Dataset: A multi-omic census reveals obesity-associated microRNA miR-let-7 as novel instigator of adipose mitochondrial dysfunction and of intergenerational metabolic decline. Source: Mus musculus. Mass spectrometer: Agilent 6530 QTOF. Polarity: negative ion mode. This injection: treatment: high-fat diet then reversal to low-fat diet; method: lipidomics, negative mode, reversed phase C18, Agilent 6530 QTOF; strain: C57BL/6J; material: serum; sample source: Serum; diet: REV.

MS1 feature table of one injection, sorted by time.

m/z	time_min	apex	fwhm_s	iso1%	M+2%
337.232	8.37	1.5e3	29	-	-
142.120	8.37	1.2e3	10	-	-
697.651	8.37	1.8e3	7	-	-
179.059	8.37	1.2e3	2	-	-
160.061	8.37	1.1e3	4	-	-
824.661	8.38	1.3e3	8	-	-
389.028	8.38	1.1e3	3	-	-
219.007	8.39	1.6e3	3	-	-
746.644	8.39	1.4e3	10	-	-
672.604	8.39	1.3e3	8	50	-
181.073	8.39	1.2e3	6	-	-
240.982	8.40	1.3e3	20	-	-
678.640	8.40	1.1e3	12	-	-
741.676	8.41	1.5e3	6	-	-
680.651	8.42	2.3e3	10	51	53
794.650	8.42	1.5e3	11	-	-
716.633	8.42	1.4e3	12	51	-
520.969	8.42	1.1e3	8	-	-
376.105	8.42	1.9e3	53	-	-
649.014	8.42	1.1e3	10	-	-
269.092	8.43	1.5e3	5	-	-
307.028	8.43	1.3e3	15	-	-
364.979	8.43	1.1e3	11	-	-
202.034	8.44	1.4e3	12	-	-
740.675	8.45	3.2e3	13	46	30
179.059	8.45	1.2e3	3	-	-
155.004	8.46	2.7e3	10	-	-
766.690	8.46	1.4e3	12	-	-
444.987	8.47	1.6e3	74	-	-
684.977	8.48	1.4e3	13	-	-
225.025	8.50	1.3e3	4	-	-
159.113	8.51	1.2e3	9	-	-
182.993	8.51	1.4e3	17	-	-
397.229	8.51	1.4e3	57	-	-
301.008	8.51	1.2e3	4	-	-
146.974	8.51	1.1e3	25	-	-
203.029	8.52	1.4e3	8	-	-
687.000	8.53	1.1e3	23	-	-
409.313	8.54	1.4e3	18	-	-
181.071	8.54	1.4e3	6	-	-
375.183	8.55	1.4e3	14	-	-
169.064	8.55	1.1e3	4	-	-
203.032	8.56	1.5e3	13	-	-
138.024	8.56	1.4e3	139	-	-
1017.810	8.56	1.3e3	14	-	-
98.944	8.57	1.3e3	60	-	-
684.981	8.57	1.1e3	14	-	-
155.031	8.58	1.6e3	4	-	-
221.006	8.58	1.5e3	5	-	-
297.089	8.58	1.3e3	4	-	-
397.225	8.58	1.1e3	4	-	-
611.313	8.59	1.2e3	69	-	-
430.159	8.60	1.2e3	18	-	-
335.037	8.61	2.0e3	42	-	-
365.031	8.61	1.7e3	16	-	-
225.019	8.61	1.5e3	7	-	-
751.009	8.61	1.3e3	82	-	-
744.997	8.61	1.3e3	3	-	-
198.979	8.61	1.2e3	54	-	-
605.008	8.61	1.2e3	15	-	-
520.975	8.61	1.2e3	5	-	-
482.157	8.61	1.1e3	5	-	-
101.004	8.61	2.0e3	11	-	-
269.091	8.62	1.7e3	14	-	-
130.947	8.62	1.5e3	3	-	-
447.032	8.62	1.3e3	28	-	-
403.125	8.62	1.2e3	14	-	-
155.005	8.63	2.5e3	11	-	-
240.100	8.63	1.4e3	17	-	-
325.186	8.63	1.3e3	23	-	-
159.111	8.63	1.1e3	3	-	-
983.001	8.64	1.3e3	3	-	-
1040.806	8.65	1.5e3	8	79	-
288.018	8.65	1.4e3	2	-	-
750.695	8.65	1.1e3	11	-	-
444.990	8.66	1.6e3	6	-	-
712.648	8.66	1.3e3	3	-	-
867.007	8.66	1.2e3	33	-	-
1016.809	8.66	1.7e3	14	-	-
179.060	8.66	1.5e3	15	-	-
693.659	8.67	1.3e3	11	-	-
723.670	8.68	2.3e3	11	-	-
764.643	8.68	1.3e3	4	59	-
174.005	8.69	1.8e3	47	-	-
698.625	8.69	1.6e3	11	61	53
337.229	8.69	1.4e3	6	-	-
520.966	8.69	1.3e3	13	-	-
299.147	8.69	1.2e3	4	-	-
867.012	8.69	1.1e3	7	-	-
280.983	8.70	2.0e3	19	-	-
307.030	8.70	1.2e3	14	-	-
777.008	8.70	1.2e3	52	-	-
276.996	8.71	3.3e3	235	-	-
359.001	8.71	2.3e3	70	-	-
730.646	8.71	1.5e3	9	52	49
151.003	8.71	1.5e3	48	-	-
301.011	8.71	1.5e3	12	-	-
757.668	8.71	1.2e3	11	-	-
713.646	8.71	1.2e3	7	-	-
1042.824	8.71	1.2e3	7	-	-
808.666	8.71	1.9e3	10	43	-
401.139	8.71	1.1e3	30	-	-
692.656	8.72	1.9e3	12	-	-
219.009	8.72	1.7e3	12	-	-
781.711	8.72	1.2e3	11	51	-
234.979	8.72	1.2e3	51	-	-
694.669	8.73	2.8e3	10	49	-
283.036	8.73	2.7e3	31	-	-
269.091	8.73	1.6e3	9	-	-
754.692	8.74	3.2e3	9	74	30
499.037	8.74	1.1e3	15	-	-
223.144	8.75	2.8e3	13	-	-
101.007	8.75	2.2e3	5	-	-
780.707	8.75	1.9e3	11	-	-
181.073	8.75	1.3e3	16	-	-
383.175	8.75	1.1e3	7	-	-
217.126	8.75	2.7e3	22	-	-
227.204	8.75	1.2e3	40	-	-
138.022	8.75	1.1e3	6	-	-
225.017	8.76	1.5e3	7	-	-
202.035	8.76	1.5e3	22	-	-
337.234	8.76	1.3e3	20	-	-
155.009	8.77	2.4e3	8	-	-
253.036	8.77	1.8e3	53	-	-
438.974	8.77	1.6e3	15	-	-
605.000	8.77	1.1e3	8	-	-
447.038	8.78	1.6e3	3	-	-
146.974	8.78	1.3e3	24	-	-
241.220	8.78	1.1e3	55	-	-
806.994	8.80	1.1e3	134	-	-
197.968	8.81	1.7e3	4	-	-
195.086	8.82	1.2e3	15	-	-
159.080	8.83	1.8e3	6	-	-
337.230	8.83	1.3e3	8	-	-
138.026	8.83	1.1e3	5	-	-
203.029	8.84	1.6e3	11	-	-
352.216	8.84	1.2e3	13	-	-
142.120	8.84	1.2e3	15	-	-
307.031	8.84	1.1e3	5	-	-
430.161	8.85	1.1e3	25	-	-
61.021	8.85	1.1e3	8	-	-
239.005	8.86	1.2e3	26	-	-
792.863	8.87	1.2e3	27	-	-
303.003	8.87	1.1e3	22	-	-
335.037	8.88	2.0e3	27	-	-
956.978	8.88	1.9e3	87	-	-
203.032	8.88	1.5e3	3	-	-
423.134	8.88	1.3e3	6	-	-
179.058	8.89	1.4e3	6	-	-
523.003	8.89	1.4e3	7	-	-
288.031	8.90	1.3e3	5	-	-
134.050	8.90	1.2e3	56	-	-
520.910	8.90	1.1e3	23	-	-
321.005	8.90	2.2e3	46	-	-
219.009	8.90	1.6e3	24	-	-
764.710	8.90	1.1e3	12	-	-
482.153	8.91	1.5e3	50	-	-
113.075	8.92	2.3e3	2	-	-
233.033	8.92	1.6e3	38	-	-
203.031	8.93	1.6e3	12	-	-
192.962	8.93	1.5e3	35	-	-
467.308	8.93	1.1e3	21	-	-
415.306	8.94	1.1e3	4	-	-
240.098	8.94	1.1e3	7	-	-
226.000	8.94	1.1e3	17	-	-
560.995	8.94	1.1e3	68	-	-
182.993	8.94	1.1e3	7	-	-
523.006	8.95	1.4e3	57	-	-
356.969	8.95	1.1e3	34	-	-
283.034	8.95	3.0e3	62	-	-
447.031	8.95	1.6e3	13	-	-
367.004	8.95	1.3e3	6	-	-
430.155	8.95	1.1e3	4	-	-
101.002	8.97	2.0e3	3	-	-
203.106	8.97	1.1e3	5	-	-
284.274	8.97	1.1e3	3	-	-
221.002	8.98	1.8e3	25	-	-
159.080	8.98	1.7e3	4	-	-
768.707	8.98	1.5e3	11	67	-
383.176	8.98	1.1e3	9	-	-
708.675	8.99	1.7e3	13	-	-
447.033	9.00	1.7e3	24	-	-
364.979	9.00	1.1e3	6	-	-
276.998	9.00	2.7e3	3	-	-
288.016	9.00	1.3e3	6	-	-
240.101	9.00	1.3e3	13	-	-
605.006	9.01	1.3e3	14	-	-
401.142	9.01	1.2e3	14	-	-
297.086	9.03	1.5e3	85	-	-
174.007	9.03	1.4e3	7	-	-
160.064	9.03	1.4e3	9	-	-
146.971	9.03	1.4e3	4	-	-
337.230	9.03	1.2e3	6	-	-
301.011	9.04	1.3e3	14	-	-
101.022	9.04	1.5e3	4	-	-
225.020	9.04	1.4e3	4	-	-
731.013	9.04	1.2e3	33	-	-
303.003	9.04	1.1e3	14	-	-
529.030	9.04	1.1e3	4	-	-
309.180	9.05	2.0e3	10	-	-
523.006	9.05	1.4e3	10	-	-
531.004	9.06	2.0e3	56	-	-
311.171	9.06	1.4e3	19	-	-
202.038	9.06	1.3e3	8	-	-
389.035	9.06	1.1e3	7	-	-
223.145	9.07	2.7e3	4	-	-
155.005	9.07	2.6e3	24	-	-
454.121	9.07	1.5e3	71	-	-
736.683	9.07	1.5e3	11	-	-
520.970	9.08	1.5e3	25	-	-
198.979	9.08	1.1e3	10	-	-
225.014	9.09	1.5e3	4	-	-
356.968	9.09	1.2e3	8	-	-
221.003	9.09	1.9e3	46	-	-
499.034	9.09	1.2e3	13	-	-
487.308	9.09	1.2e3	25	-	-
217.126	9.10	2.6e3	9	-	-
309.176	9.10	2.2e3	6	-	-
403.122	9.11	1.3e3	33	-	-
225.022	9.13	1.7e3	6	-	-
240.983	9.13	1.5e3	50	-	-
694.668	9.13	1.3e3	9	-	-
101.005	9.14	2.0e3	11	-	-
375.183	9.14	1.4e3	17	-	-
240.098	9.14	1.3e3	6	-	-
362.988	9.14	2.4e3	4	-	-
159.080	9.15	1.9e3	4	-	-
421.161	9.15	1.8e3	35	-	-
531.007	9.15	1.7e3	8	-	-
482.153	9.15	1.7e3	19	-	-
608.995	9.15	1.3e3	60	-	-
311.173	9.15	1.3e3	17	-	-
113.074	9.16	2.4e3	13	-	-
181.074	9.16	1.3e3	19	-	-
364.979	9.16	1.2e3	12	-	-
301.012	9.16	1.2e3	10	-	-
305.218	9.17	2.4e3	53	-	-
731.018	9.17	1.1e3	4	-	-
687.007	9.17	1.1e3	17	-	-
138.023	9.18	1.4e3	33	-	-
602.978	9.18	1.3e3	44	-	-
146.974	9.18	1.2e3	13	-	-
225.019	9.19	1.6e3	8	-	-
160.063	9.19	1.1e3	13	-	-
198.977	9.19	1.1e3	5	-	-
441.003	9.19	1.8e3	23	-	-
182.993	9.19	1.1e3	24	-	-
752.713	9.20	2.4e3	8	-	-
421.161	9.20	1.8e3	39	-	-
325.189	9.20	1.3e3	15	-	-
520.969	9.20	1.3e3	10	-	-
423.140	9.21	1.4e3	10	-	-
155.010	9.22	2.4e3	5	-	-
202.032	9.23	1.3e3	4	-	-
212.103	9.23	1.3e3	10	-	-
560.990	9.23	1.2e3	3	-	-
240.102	9.23	1.2e3	12	-	-
753.715	9.24	1.7e3	7	44	-
221.000	9.24	1.6e3	5	-	-
739.700	9.24	1.7e3	7	-	-
397.229	9.24	1.3e3	28	-	-
836.699	9.25	1.4e3	9	59	-
720.687	9.25	1.4e3	7	54	-
499.038	9.25	1.3e3	16	-	-
381.231	9.25	1.1e3	26	-	-
223.144	9.26	3.0e3	7	-	-
782.724	9.26	2.9e3	9	59	33
722.702	9.26	2.3e3	11	51	-
489.287	9.26	1.5e3	8	-	-
159.114	9.26	1.1e3	3	-	-
785.700	9.26	1.1e3	10	-	-
159.080	9.27	1.8e3	4	-	-
808.737	9.27	1.7e3	9	68	-
758.680	9.27	1.3e3	10	61	59
723.701	9.28	1.4e3	5	-	-
403.128	9.28	1.2e3	4	-	-
284.992	9.28	1.1e3	8	-	-
181.073	9.28	1.6e3	16	-	-
367.002	9.28	1.5e3	14	-	-
174.005	9.29	1.8e3	61	-	-
383.177	9.29	1.3e3	19	-	-
374.997	9.30	3.3e3	275	-	-
155.004	9.30	2.5e3	15	-	-
669.011	9.30	1.8e3	6	-	-
356.969	9.30	1.3e3	33	-	-
347.152	9.30	1.2e3	20	-	-
309.178	9.31	2.3e3	42	-	-
253.036	9.31	1.8e3	24	-	-
288.023	9.32	1.6e3	7	-	-
155.030	9.33	1.6e3	8	-	-
401.141	9.33	1.3e3	21	-	-
282.978	9.33	1.1e3	8	-	-
409.317	9.34	1.3e3	3	-	-
233.037	9.34	1.1e3	3	-	-
340.128	9.35	1.5e3	68	-	-
202.036	9.35	1.4e3	16	-	-
390.007	9.35	1.1e3	15	-	-
225.024	9.36	1.5e3	6	-	-
198.978	9.36	1.2e3	14	-	-
352.221	9.37	1.1e3	5	-	-
449.003	9.38	2.3e3	90	-	-
489.285	9.38	1.4e3	5	-	-
233.033	9.39	1.6e3	13	-	-
440.999	9.39	1.5e3	3	-	-
192.963	9.39	1.2e3	37	-	-
430.157	9.39	1.1e3	4	-	-
311.169	9.40	1.3e3	3	-	-
367.007	9.40	1.2e3	9	-	-
777.010	9.41	1.4e3	63	-	-
101.005	9.43	2.3e3	9	-	-
217.122	9.43	2.6e3	3	-	-
225.020	9.43	1.6e3	13	-	-
722.699	9.43	1.3e3	7	-	-
253.035	9.44	1.8e3	15	-	-
375.181	9.44	1.4e3	15	-	-
403.119	9.44	1.2e3	3	-	-
195.088	9.45	1.2e3	9	-	-
239.001	9.45	1.2e3	12	-	-
767.732	9.46	1.5e3	9	48	-
142.119	9.46	1.2e3	6	-	-
160.061	9.46	1.1e3	8	-	-
879.040	9.46	1.1e3	10	-	-
240.980	9.47	1.5e3	8	-	-
642.996	9.47	1.3e3	52	-	-
284.994	9.47	1.3e3	8	-	-
113.074	9.48	2.5e3	14	-	-
382.135	9.48	1.1e3	14	-	-
203.105	9.48	1.1e3	9	-	-
766.729	9.48	2.8e3	8	-	-
605.004	9.48	1.4e3	40	-	-
499.041	9.48	1.4e3	3	-	-
209.008	9.50	3.0e3	284	-	-
736.716	9.50	1.3e3	9	56	-
181.069	9.50	1.2e3	3	-	-
202.039	9.51	1.5e3	3	-	-
478.989	9.51	1.4e3	3	-	-
367.004	9.51	1.4e3	9	-	-
138.025	9.51	1.2e3	19	-	-
796.739	9.52	1.6e3	9	57	-
182.992	9.52	1.5e3	4	-	-
239.003	9.52	1.4e3	31	-	-
240.102	9.52	1.3e3	7	-	-
581.029	9.52	1.3e3	9	-	-
466.311	9.53	1.2e3	67	-	-
353.207	9.53	1.8e3	16	-	-
465.020	9.53	1.1e3	13	-	-
383.176	9.55	1.3e3	25	-	-
337.231	9.56	1.4e3	4	-	-
240.098	9.56	1.2e3	6	-	-
155.009	9.57	2.7e3	2	-	-
482.153	9.57	1.6e3	24	-	-
447.034	9.57	1.7e3	23	-	-
478.993	9.57	1.4e3	67	-	-
274.965	9.57	1.1e3	7	-	-
203.031	9.58	1.7e3	4	-	-
288.015	9.59	1.5e3	4	-	-
415.308	9.59	1.3e3	55	-	-
303.004	9.60	1.5e3	32	-	-
687.006	9.60	1.4e3	47	-	-
198.979	9.60	1.4e3	35	-	-
240.982	9.61	1.9e3	13	-	-
151.002	9.61	1.6e3	73	-	-
226.002	9.61	1.2e3	9	-	-
146.975	9.61	1.2e3	22	-	-
622.008	9.61	1.1e3	16	-	-
155.005	9.62	2.7e3	23	-	-
277.187	9.62	2.1e3	64	-	-
359.001	9.62	2.4e3	58	-	-
233.032	9.63	2.4e3	3	-	-
983.003	9.63	2.3e3	10	-	-
255.015	9.63	1.9e3	2	-	-
520.967	9.63	1.8e3	12	-	-
792.862	9.63	1.8e3	9	-	-
965.998	9.63	1.6e3	11	-	-
656.885	9.63	1.6e3	5	-	-
384.937	9.63	1.5e3	4	-	-
1079.973	9.63	1.4e3	18	-	-
955.020	9.63	1.2e3	29	-	-
879.042	9.63	1.2e3	14	-	-
101.005	9.64	2.3e3	20	-	-
441.003	9.64	2.0e3	25	-	-
202.034	9.64	1.6e3	26	-	-
531.003	9.65	2.1e3	29	-	-
155.032	9.65	1.4e3	8	-	-
181.073	9.65	1.3e3	28	-	-
217.125	9.66	2.7e3	11	-	-
240.101	9.66	1.5e3	13	-	-
363.254	9.66	1.2e3	17	-	-
375.181	9.67	1.4e3	14	-	-
182.994	9.67	1.2e3	18	-	-
337.231	9.67	1.2e3	4	-	-
282.979	9.68	1.2e3	15	-	-
757.024	9.68	1.2e3	18	-	-
581.033	9.68	1.1e3	9	-	-
528.452	9.68	1.1e3	43	-	-
113.074	9.70	2.9e3	15	-	-
288.022	9.70	1.8e3	9	-	-
282.976	9.70	1.3e3	11	-	-
531.005	9.71	2.1e3	74	-	-
430.159	9.72	1.1e3	40	-	-
